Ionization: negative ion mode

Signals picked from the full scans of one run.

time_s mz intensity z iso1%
1037 220.824 2.3e1 - -
1037 325.190 2.1e1 - -
1037 653.494 1.5e1 - -
1037 656.470 9.1e0 - -
1037 805.623 5.3e1 - -
1037 160.846 7.4e0 - -
1037 639.504 6.7e0 - -
1038 718.555 1.6e1 - -
1038 339.211 1.5e1 - -
1038 118.931 1.3e1 - -
1038 764.574 3.8e1 - -
1038 649.245 5.1e0 - -
1039 135.897 3.9e1 - -
1039 681.530 3.4e1 - -
1039 981.585 1.2e1 - -
1039 132.869 1.5e1 - -
1039 349.241 9.1e0 - -
1039 663.462 4.1e0 - -
1040 457.334 7.1e0 - -
1040 117.926 5.1e1 - -
1040 467.332 2.7e1 - -
1041 713.190 1.9e1 - -
1041 125.929 1.2e1 - -
1041 485.286 3.6e1 - -
1041 806.625 3.0e1 - -
1041 695.540 2.4e1 - -
1041 572.423 2.0e1 - -
1042 699.500 4.5e1 1 50
1042 684.506 2.1e1 - -
1042 178.849 1.0e1 - -
1042 698.512 5.0e1 - -
1042 765.603 2.1e1 - -
1042 1001.293 1.3e1 - -
1043 797.544 5.5e1 1 54
1043 479.346 3.2e1 - -
1043 132.900 1.7e1 - -
1043 150.888 1.0e1 - -
1043 302.817 7.1e0 - -
1044 117.923 5.4e1 - -
1044 407.266 1.4e1 - -
1044 480.336 1.2e1 - -
1044 1197.989 5.1e0 - -
1044 799.556 1.5e1 - -
1044 643.427 1.2e1 - -
1044 849.527 4.1e0 - -
1045 118.900 3.0e1 - -
1045 925.223 2.3e1 - -
1045 684.494 2.2e1 - -
1045 759.614 1.7e1 - -
1045 349.217 1.0e1 - -
1045 325.181 2.1e1 - -
1045 137.889 1.3e1 - -
1045 339.205 1.2e1 - -
1045 219.836 8.1e0 - -
1045 139.946 8.1e0 - -
1045 168.985 7.1e0 - -
1045 736.534 6.1e0 - -
1046 717.571 1.8e1 - -
1046 962.624 1.1e1 - -
1046 599.403 1.0e1 - -
1046 715.480 9.1e0 - -
1046 670.512 2.1e1 - -
1046 717.554 1.8e1 - -
1046 449.316 1.6e1 - -
1046 647.533 5.1e0 - -
1047 684.515 1.8e1 - -
1047 723.581 1.7e1 - -
1047 572.432 1.6e1 - -
1047 368.982 1.5e1 - -
1047 265.145 1.2e1 - -
1047 135.898 3.0e1 - -
1047 902.663 1.5e1 - -
1047 182.991 1.5e1 - -
1048 668.522 1.9e1 - -
1048 901.686 1.6e1 - -
1048 406.284 3.5e1 - -
1048 184.865 2.4e1 - -
1048 916.669 2.0e1 - -
1049 713.413 5.2e1 - -
1049 708.453 2.4e1 - -
1049 682.507 1.5e1 - -
1049 811.494 3.3e1 - -
1049 695.536 2.7e1 - -
1049 719.600 9.2e0 - -
1050 135.895 4.1e1 - -
1050 132.899 1.9e1 - -
1050 102.935 1.8e1 - -
1050 168.990 7.1e0 - -
1050 527.405 6.1e0 - -
1050 485.292 3.8e1 - -
1050 753.545 2.7e1 - -
1050 325.178 2.2e1 - -
1050 222.842 1.6e1 - -
1050 483.349 1.0e1 - -
1050 337.198 6.6e0 - -
1051 711.526 1.9e1 - -
1051 693.520 1.2e1 - -
1051 655.509 9.1e0 - -
1051 118.903 3.3e1 - -
1051 572.439 2.4e1 - -
1051 160.839 7.1e0 - -
1052 201.857 4.3e1 - -
1052 695.549 3.9e1 - -
1052 917.677 2.0e1 - -
1052 915.668 3.4e1 - -
1052 145.923 1.2e1 - -
1052 518.961 1.2e1 - -
1053 885.678 2.1e1 - -
1053 901.665 1.9e1 - -
1053 150.892 1.6e1 - -
1053 264.166 1.0e1 - -
1053 764.573 4.4e1 - -
1053 684.538 1.0e1 - -
1053 929.667 9.1e0 - -
1054 485.286 3.8e1 - -
1055 213.821 1.4e1 - -
1055 671.503 2.4e1 - -
1055 723.579 1.6e1 - -
1055 176.846 6.1e0 - -
1056 221.802 4.5e1 - -
1056 765.573 2.0e1 - -
1056 686.524 1.9e1 - -
1056 696.554 1.6e1 - -
1056 134.866 5.4e1 - -
1056 216.835 4.1e1 - -
1056 717.581 1.9e1 - -
1057 212.836 4.8e1 - -
1057 125.932 2.2e1 - -
1057 479.344 2.1e1 - -
1057 205.868 1.5e1 - -
1057 871.680 1.1e1 - -
1057 202.879 8.1e0 - -
1057 137.897 1.3e1 - -
1058 136.859 1.9e1 - -
1059 807.622 2.5e1 - -
1059 407.267 1.6e1 - -
1059 339.198 1.6e1 - -
1059 887.645 1.2e1 - -
1059 296.801 9.3e0 - -
1059 160.914 8.1e0 - -
1059 886.661 6.1e0 - -
1059 495.345 1.7e1 - -
1059 437.341 1.5e1 - -
1059 302.815 1.1e1 - -
1060 683.505 2.6e1 - -
1060 482.340 1.3e1 - -
1060 451.341 4.9e1 - -
1060 141.928 1.0e1 - -
1061 723.574 2.6e1 - -
1061 238.842 1.7e1 - -
1061 705.505 1.5e1 - -
1061 682.516 8.1e0 - -
1062 700.515 1.7e1 - -
1062 139.946 1.4e1 - -
1062 919.708 1.2e1 - -
1062 1339.045 7.1e0 - -
1062 467.316 2.5e1 - -
1062 639.480 1.2e1 - -
1062 137.891 1.1e1 - -
1063 681.499 1.5e1 - -
1063 150.891 1.4e1 - -
1063 118.929 1.3e1 - -
1063 765.598 2.5e1 - -
1063 902.684 1.1e1 - -
1064 691.534 3.2e1 - -
1064 125.930 2.6e1 - -
1064 572.427 2.5e1 - -
1064 277.139 7.1e0 - -
1064 221.799 1.6e1 - -
1065 117.925 5.5e1 - -
1065 406.275 3.3e1 - -
1066 764.583 4.5e1 - -
1066 481.334 3.3e1 - -
1066 135.895 3.2e1 - -
1066 714.180 9.1e0 - -
1067 681.531 2.9e1 - -
1067 118.902 2.3e1 - -
1067 1013.603 1.8e1 1 74
1068 182.994 1.6e1 - -
1068 102.935 1.6e1 - -
1071 129.935 4.0e1 - -
1072 163.846 5.4e1 - -
1072 312.747 5.3e1 - -
1072 302.715 5.1e1 - -
1073 200.814 3.4e1 - -
1073 361.703 2.3e1 - -
1073 129.868 3.3e1 - -
1074 143.867 5.1e1 - -
1074 159.858 3.2e1 - -
1074 179.843 3.4e1 - -
1074 122.894 3.2e1 - -
1075 287.799 5.5e1 - -
1075 172.872 4.4e1 - -
1075 252.830 4.5e1 - -
1075 289.797 3.4e1 - -
1075 112.985 3.1e1 - -
1075 209.829 2.6e1 - -
1075 138.870 2.5e1 - -
1076 170.873 4.8e1 - -
1076 136.871 4.0e1 - -
